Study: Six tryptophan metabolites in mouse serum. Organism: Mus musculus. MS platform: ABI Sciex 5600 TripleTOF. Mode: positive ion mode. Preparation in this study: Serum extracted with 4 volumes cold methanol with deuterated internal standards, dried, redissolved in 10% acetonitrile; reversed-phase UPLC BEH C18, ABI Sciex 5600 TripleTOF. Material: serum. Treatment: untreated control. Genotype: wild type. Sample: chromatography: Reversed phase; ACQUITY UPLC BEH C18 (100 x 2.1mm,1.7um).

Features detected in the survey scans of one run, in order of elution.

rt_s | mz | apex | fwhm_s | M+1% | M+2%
482 | 165.0900 | 5.4e2 | 12 | - | -
482 | 327.1742 | 5.2e2 | 26 | - | -
482 | 626.3220 | 3.2e2 | 29 | - | -
482 | 301.1600 | 3.0e2 | 40 | - | -
482 | 940.9657 | 2.7e2 | 14 | - | -
482 | 399.1982 | 1.9e2 | 26 | - | -
482 | 123.0803 | 1.7e2 | 48 | - | -
482 | 108.9609 | 1.7e2 | 48 | - | -
482 | 149.0229 | 1.6e2 | 24 | - | -
485 | 417.2054 | 3.6e2 | 10 | - | -
485 | 315.1368 | 2.6e2 | 45 | - | -
487 | 195.0983 | 1.2e3 | 10 | - | -
487 | 233.0774 | 1.0e3 | 12 | - | -
487 | 267.1187 | 9.5e2 | 24 | - | -
487 | 229.1402 | 7.4e2 | 10 | - | -
487 | 273.1654 | 4.8e2 | 10 | - | -
487 | 227.1255 | 4.7e2 | 31 | - | -
487 | 335.1235 | 3.4e2 | 52 | - | -
490 | 237.1084 | 7.5e2 | 12 | - | -
490 | 245.1128 | 3.9e2 | 10 | - | -
490 | 151.1113 | 3.5e2 | 57 | - | -
490 | 339.1767 | 2.6e2 | 45 | - | -
490 | 379.1698 | 2.1e2 | 48 | - | -
490 | 303.1550 | 1.8e2 | 48 | - | -
490 | 253.1059 | 1.3e2 | 21 | - | -
492 | 202.2153 | 3.1e3 | 7 | - | -
492 | 614.8350 | 2.6e3 | 12 | 65 | -
492 | 283.1494 | 1.4e3 | 10 | - | -
492 | 184.1141 | 1.2e3 | 38 | - | -
492 | 122.9631 | 8.6e2 | 202 | - | -
492 | 345.1821 | 5.8e2 | 24 | - | -
492 | 289.1380 | 4.5e2 | 67 | - | -
492 | 265.1771 | 4.5e2 | 19 | - | -
492 | 125.9856 | 4.1e2 | 157 | - | -
492 | 199.1314 | 3.9e2 | 38 | - | -
492 | 241.1020 | 3.2e2 | 48 | - | -
492 | 355.1698 | 3.2e2 | 38 | - | -
492 | 640.3019 | 3.1e2 | 40 | - | -
492 | 343.1456 | 2.8e2 | 21 | - | -
492 | 81.9371 | 2.6e2 | 119 | - | -
492 | 243.1186 | 2.6e2 | 26 | - | -
492 | 371.0992 | 2.3e2 | 10 | - | -
492 | 139.0745 | 2.2e2 | 24 | - | -
492 | 151.0746 | 2.1e2 | 21 | - | -
492 | 135.1157 | 1.8e2 | 50 | - | -
492 | 119.0858 | 1.7e2 | 24 | - | -
492 | 117.9342 | 1.6e2 | 24 | - | -
492 | 221.1516 | 1.5e2 | 21 | - | -
492 | 303.1164 | 1.5e2 | 12 | - | -
492 | 273.1065 | 1.4e2 | 24 | - | -
494 | 277.1035 | 7.0e2 | 14 | - | -
494 | 413.2602 | 1.8e2 | 21 | - | -
497 | 309.2015 | 3.6e2 | 26 | - | -
497 | 189.0887 | 1.0e2 | 24 | - | -
501 | 249.1076 | 7.0e2 | 10 | - | -
501 | 482.2720 | 4.0e2 | 12 | - | -
501 | 289.1015 | 3.4e2 | 26 | - | -
501 | 369.1857 | 3.3e2 | 57 | - | -
501 | 367.1709 | 2.3e2 | 24 | - | -
501 | 389.2651 | 2.3e2 | 17 | - | -
501 | 56.9645 | 1.7e2 | 12 | - | -
501 | 465.2429 | 1.6e2 | 12 | - | -
504 | 157.1217 | 1.9e3 | 10 | - | -
504 | 197.1134 | 1.3e3 | 10 | - | -
504 | 279.1553 | 5.4e2 | 43 | - | -
504 | 293.1345 | 5.2e2 | 14 | - | -
504 | 251.1613 | 5.1e2 | 78 | - | -
504 | 592.3173 | 4.9e2 | 48 | - | -
504 | 584.2755 | 4.7e2 | 10 | - | -
504 | 219.0986 | 4.6e2 | 19 | - | -
504 | 113.9630 | 4.3e2 | 109 | - | -
504 | 560.2559 | 3.8e2 | 14 | - | -
504 | 247.1307 | 3.2e2 | 7 | - | -
504 | 173.0764 | 2.8e2 | 21 | - | -
504 | 395.1995 | 2.4e2 | 14 | - | -
504 | 339.1413 | 2.3e2 | 21 | - | -
504 | 371.2537 | 2.3e2 | 12 | - | -
504 | 268.1578 | 2.1e2 | 21 | - | -
504 | 211.1662 | 2.0e2 | 33 | - | -
504 | 53.8449 | 1.9e2 | 24 | - | -
504 | 91.0132 | 1.9e2 | 14 | - | -
504 | 337.1928 | 1.8e2 | 12 | - | -
504 | 154.9661 | 1.7e2 | 12 | - | -
504 | 55.9339 | 1.6e2 | 12 | - | -
506 | 367.1353 | 5.5e2 | 14 | - | -
506 | 217.1043 | 2.5e2 | 55 | - | -
509 | 369.2197 | 2.4e2 | 24 | - | -
511 | 247.1528 | 3.5e3 | 10 | 18 | -
511 | 291.1159 | 1.2e3 | 12 | - | -
511 | 285.1002 | 8.7e2 | 12 | - | -
511 | 292.2087 | 6.4e2 | 12 | - | -
511 | 99.9687 | 1.3e2 | 29 | - | -
513 | 130.0640 | 4.2e3 | 10 | - | -
513 | 300.0704 | 2.7e3 | 7 | 24 | 42
513 | 331.2064 | 2.0e3 | 14 | 37 | 8
513 | 247.0904 | 1.5e3 | 10 | - | -
513 | 121.1005 | 1.5e3 | 10 | - | -
513 | 167.1051 | 1.2e3 | 10 | - | -
513 | 253.1401 | 9.0e2 | 62 | - | -
513 | 153.0220 | 7.2e2 | 10 | - | -
